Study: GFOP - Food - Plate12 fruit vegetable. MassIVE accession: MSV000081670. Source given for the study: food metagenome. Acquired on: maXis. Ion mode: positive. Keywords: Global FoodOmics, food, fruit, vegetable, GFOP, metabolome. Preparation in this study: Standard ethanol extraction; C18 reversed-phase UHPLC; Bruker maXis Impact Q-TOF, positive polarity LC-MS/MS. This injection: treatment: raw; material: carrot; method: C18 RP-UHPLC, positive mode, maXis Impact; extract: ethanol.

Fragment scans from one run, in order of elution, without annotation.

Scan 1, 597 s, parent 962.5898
LARGE, above 20% of base peak	962.5889
MEDIUM, 5-20%	681.3483	683.3605
SMALL, below 5%	335.2568	337.2708	682.3455	684.3625	799.5353

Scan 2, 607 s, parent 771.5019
LARGE, above 20% of base peak	631.5654	632.5704	771.5020
MEDIUM, 5-20%	195.0016	493.2759	633.5735
SMALL, below 5%	123.1160	184.0716	263.2374	306.2784	309.2384	337.2713	369.3349	491.2609	494.2797	519.2910	521.3051	629.5546

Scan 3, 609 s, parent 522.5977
LARGE, above 20% of base peak	522.5967
MEDIUM, 5-20%	520.5826
SMALL, below 5%	270.3171	381.3329

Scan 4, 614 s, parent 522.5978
LARGE, above 20% of base peak	522.5980
MEDIUM, 5-20%	520.5833
SMALL, below 5%	270.3170	381.3298

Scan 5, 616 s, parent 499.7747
LARGE, above 20% of base peak	496.5725	497.5775
MEDIUM, 5-20%	91.0388	185.0136	189.0058	191.0007	203.0143	205.0215	225.0431	226.0480	263.2370	333.1461	335.1672	337.1645	337.2742	338.1765	339.1648	412.2161

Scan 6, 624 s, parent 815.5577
LARGE, above 20% of base peak	184.0715	629.5511	815.5593
MEDIUM, 5-20%	185.0749	630.5508	673.6154
SMALL, below 5%	389.2505	601.5203	631.5609	632.5649	674.6166	687.6287	812.6216	813.6227

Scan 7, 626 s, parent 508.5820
LARGE, above 20% of base peak	508.5829
MEDIUM, 5-20%	506.5635
SMALL, below 5%	492.5464

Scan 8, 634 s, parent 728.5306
LARGE, above 20% of base peak	599.5013	601.5184	602.5226	603.5322
MEDIUM, 5-20%	95.0865	109.1011	148.9976	183.0405	263.2355	337.2698	341.3054	600.5065	604.5341	725.4993
SMALL, below 5%	135.1182	261.2233	267.2671	335.2610

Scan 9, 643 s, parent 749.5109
LARGE, above 20% of base peak	148.9969	623.5037	624.5070	747.4916	749.5121
MEDIUM, 5-20%	167.0096	195.0007	575.5048	577.5168	578.5257	601.5143	602.5299	603.5305	620.4745	621.4813	625.5159	627.5333	746.4831

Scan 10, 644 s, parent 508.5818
LARGE, above 20% of base peak	508.5812
MEDIUM, 5-20%	506.5590

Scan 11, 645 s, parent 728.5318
LARGE, above 20% of base peak	599.5015	601.5175	602.5209	603.5306
MEDIUM, 5-20%	135.1171	148.9965	183.0396	261.2216	317.2464	335.2577	337.2748	341.3085	600.5072	604.5388	725.5048
SMALL, below 5%	95.0853	155.0092	263.2358

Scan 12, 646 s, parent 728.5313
LARGE, above 20% of base peak	599.5002	601.5198	602.5233	603.5300
MEDIUM, 5-20%	148.9959	183.0414	335.2583	337.2750	341.3051	600.5065	604.5334	725.5022
SMALL, below 5%	107.0873	109.1001	123.1154	149.1322	267.2675	599.4362

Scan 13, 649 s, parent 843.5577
LARGE, above 20% of base peak	184.0725	337.2740	338.2751	599.5003	600.5011	843.5497
MEDIUM, 5-20%	118.0870	124.0849	149.1361	261.2178	339.2860	347.1706	533.3204	597.4917	601.5212	617.5157	618.5153	649.4142

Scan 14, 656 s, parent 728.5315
LARGE, above 20% of base peak	599.5001	601.5176	602.5240	603.5309
MEDIUM, 5-20%	109.1001	135.1190	148.9975	183.0406	261.2214	263.2343	267.2700	335.2602	341.3076	600.5081	604.5317	725.4952
SMALL, below 5%	121.1020	137.1325

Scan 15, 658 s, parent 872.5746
LARGE, above 20% of base peak	872.5761
MEDIUM, 5-20%	591.3668	707.4547
SMALL, below 5%	87.0435	99.0807	158.1221	200.1222	229.1390	365.1018	417.2439	475.2742	533.3348	649.4062	705.4315	823.5321	850.0703	870.0968	870.5933

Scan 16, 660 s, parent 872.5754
LARGE, above 20% of base peak	872.5749
MEDIUM, 5-20%	417.2438
SMALL, below 5%	99.0796	157.1262	229.1403	233.1749	258.1637	287.1851	365.1069	475.2874	533.3293	591.3799	592.3835	649.3969	823.5439	849.5761	870.5907

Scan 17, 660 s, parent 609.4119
LARGE, above 20% of base peak	609.4123
MEDIUM, 5-20%	282.2820	365.1037	606.4479

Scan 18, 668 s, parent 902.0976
LARGE, above 20% of base peak	902.0986
MEDIUM, 5-20%	475.2902
SMALL, below 5%	87.0431	99.0830	200.1241	233.1814	417.2430	533.3273	591.3663	592.3833	649.4062	650.4091	707.4546	766.5048	823.5395	879.1068	899.1236	899.6197

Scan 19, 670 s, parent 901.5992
LARGE, above 20% of base peak	901.5972
MEDIUM, 5-20%	417.2431
SMALL, below 5%	87.0454	200.1178	475.2876	531.3217	533.3367	591.3718	649.4156	707.4562	765.4890	823.5272	899.1264	899.6190

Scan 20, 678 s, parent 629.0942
LARGE, above 20% of base peak	629.0920
SMALL, below 5%	365.0749	612.7542	626.3245

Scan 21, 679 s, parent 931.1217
LARGE, above 20% of base peak	931.1215
SMALL, below 5%	87.0449	200.1156	229.1406	359.2058	417.2457	475.2853	533.3307	591.3713	649.4139	707.4564	765.4886	823.5437	825.5670	928.1355	928.6390	929.1530

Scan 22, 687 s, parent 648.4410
LARGE, above 20% of base peak	648.4395
SMALL, below 5%	337.1036	389.2534	438.2901	467.3070	505.3334	554.3691	563.3779	621.4219

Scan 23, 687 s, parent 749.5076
LARGE, above 20% of base peak	148.9964	623.5041	624.5047	746.4774	747.4807	749.5112
MEDIUM, 5-20%	167.0069	465.2404	466.2456	575.4952	598.4875	601.5207	602.5290	603.5309	620.4675	621.4827	622.4846	625.5140

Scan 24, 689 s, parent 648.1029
LARGE, above 20% of base peak	648.1038
SMALL, below 5%	87.0448	337.0995	365.1089	409.2639	447.2914	448.2966	505.3330

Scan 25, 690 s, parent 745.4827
LARGE, above 20% of base peak	148.9971	601.5267	619.4683	623.5024	743.4630	745.4722
MEDIUM, 5-20%	167.0095	195.0021	301.2081	465.2376	467.2554	575.4964	597.4914	599.5052	602.5149	620.4720	621.4913	624.5003

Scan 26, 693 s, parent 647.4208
LARGE, above 20% of base peak	647.4229
MEDIUM, 5-20%	525.3552	621.4310	632.0813	632.4235	633.0911

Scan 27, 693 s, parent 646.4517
LARGE, above 20% of base peak	123.1166	365.1011	447.2990	467.3061	632.0715

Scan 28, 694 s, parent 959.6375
LARGE, above 20% of base peak	959.6389
SMALL, below 5%	957.1703

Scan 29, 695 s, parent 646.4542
LARGE, above 20% of base peak	337.2670	643.6143

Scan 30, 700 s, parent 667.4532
LARGE, above 20% of base peak	666.7720	667.1055	667.4500	667.7870
SMALL, below 5%	666.6876	667.3107

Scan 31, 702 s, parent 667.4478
LARGE, above 20% of base peak	667.4492
SMALL, below 5%	365.0895	447.3022	563.3745	651.4283	651.7615	652.0935	665.5282

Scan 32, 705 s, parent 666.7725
LARGE, above 20% of base peak	666.7668
MEDIUM, 5-20%	365.1146	447.2894	467.3110	651.4387	652.1057
SMALL, below 5%	157.1149	217.0940	371.2411	423.7686	438.2857	651.7632

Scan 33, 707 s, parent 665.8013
LARGE, above 20% of base peak	87.0447	117.0906	175.1317	313.2027	351.2264	365.1001	467.8091	475.2812	551.3315	563.3876	651.4349	651.7709	662.4493

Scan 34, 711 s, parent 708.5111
LARGE, above 20% of base peak	495.2672	551.3293	552.3318	607.3909	608.3947	663.4550	664.4573
MEDIUM, 5-20%	439.2019	496.2667	553.3308	609.3987	665.4594
SMALL, below 5%	495.1989	497.2740	687.4664	688.4721	705.4611

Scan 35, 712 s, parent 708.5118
LARGE, above 20% of base peak	495.2644	496.2706	551.3263	552.3317	607.3868	608.3902	663.4523	664.4585
MEDIUM, 5-20%	148.9967	365.1082	439.2043	609.3976	665.4674
SMALL, below 5%	553.3347	705.4622	705.8041

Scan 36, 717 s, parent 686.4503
LARGE, above 20% of base peak	686.4498
MEDIUM, 5-20%	452.2830	671.1295

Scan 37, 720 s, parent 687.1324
LARGE, above 20% of base peak	685.4376	687.1362
MEDIUM, 5-20%	615.4927	616.5031
SMALL, below 5%	481.3088	617.4941	684.4521

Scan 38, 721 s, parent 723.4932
LARGE, above 20% of base peak	148.9968	575.5015	597.4888	598.4859	723.4958
MEDIUM, 5-20%	167.0088	263.2371	443.2553	461.2631	467.2495	468.2544	576.5084	577.5167	599.4924	601.5087	615.4975	685.4351	721.4799

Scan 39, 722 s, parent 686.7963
LARGE, above 20% of base peak	615.4969	686.7983
MEDIUM, 5-20%	616.5016
SMALL, below 5%	409.2698	496.3320	617.4998	683.4274

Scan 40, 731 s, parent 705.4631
LARGE, above 20% of base peak	576.5102	641.5130	705.4648
MEDIUM, 5-20%	423.2690	577.5159	690.1286

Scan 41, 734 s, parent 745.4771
LARGE, above 20% of base peak	148.9973	745.4747
MEDIUM, 5-20%	170.9785	443.2509	465.2341	467.2507	489.2335	601.5165	623.4999	676.5773	743.4569
SMALL, below 5%	167.0097	301.2123	325.2102	490.2378	599.5017	619.4697	624.4966

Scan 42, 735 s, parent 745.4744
LARGE, above 20% of base peak	148.9968	745.4763
MEDIUM, 5-20%	301.2103	325.2127	465.2379	467.2484	489.2316	601.5125	621.4868	623.5008	676.5892	743.4675
SMALL, below 5%	170.9737	443.2511	469.2700	619.4677	624.5018	677.5962

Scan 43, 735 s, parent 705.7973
LARGE, above 20% of base peak	705.7999
MEDIUM, 5-20%	215.1446	365.1063	475.2852	568.3604	576.5070	577.5086	690.4579

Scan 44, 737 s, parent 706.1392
LARGE, above 20% of base peak	706.1395
MEDIUM, 5-20%	365.1031	576.5028	690.1329	690.4604
SMALL, below 5%	423.2599

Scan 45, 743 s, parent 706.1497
LARGE, above 20% of base peak	706.1472
SMALL, below 5%	365.1094	576.5071	679.4572	690.4576

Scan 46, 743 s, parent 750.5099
LARGE, above 20% of base peak	148.9973	601.5164	623.4966	747.4863	750.5119
MEDIUM, 5-20%	123.1189	167.0078	466.2369	602.5179	621.4819	624.5076	625.5074	687.5641	746.4753	748.4839

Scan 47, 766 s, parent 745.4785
LARGE, above 20% of base peak	745.4749
MEDIUM, 5-20%	148.9966	170.9804	301.2083	325.2125	465.2327	467.2547	601.5160	623.5012
SMALL, below 5%	409.2070	443.2568	489.2412	575.5048	599.5065	619.4650	621.4882	624.4985	725.8224

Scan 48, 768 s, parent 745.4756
LARGE, above 20% of base peak	148.9957	745.4741
MEDIUM, 5-20%	301.2110	325.2043	465.2365	467.2513	489.2319	601.5142	623.5103	743.4584
SMALL, below 5%	195.0011	599.5048	619.4664	620.4684	621.4910	725.4883	725.8392	726.1584

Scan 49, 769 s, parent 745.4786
LARGE, above 20% of base peak	148.9966	745.4764
MEDIUM, 5-20%	170.9801	301.2118	325.2107	465.2419	467.2598	489.2362	619.4781	623.4987	743.4559
SMALL, below 5%	443.2456	490.2424	601.5089	621.4762	725.8278

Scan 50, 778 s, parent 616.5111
LARGE, above 20% of base peak	598.4964	616.5069
MEDIUM, 5-20%	599.4962
SMALL, below 5%	147.1161	246.2191	286.2483	365.1132	393.9699	580.4778	581.4925

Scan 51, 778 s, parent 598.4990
LARGE, above 20% of base peak	246.2212	247.2244
MEDIUM, 5-20%	126.1281	168.1386	189.1625	365.1004	598.4956
SMALL, below 5%	109.0975	121.1056	133.0995	145.0972	147.1171	254.2819	493.5550	580.4938	581.4828	595.3811	596.6347

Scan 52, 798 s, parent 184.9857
LARGE, above 20% of base peak	97.9689	113.9641	116.9719	117.9789	118.9420	118.9683	131.9747	136.9520
MEDIUM, 5-20%	56.9462	72.9367	90.9472	115.9802	119.9740	126.9665	128.9604	141.9580	159.9685
SMALL, below 5%	128.9396
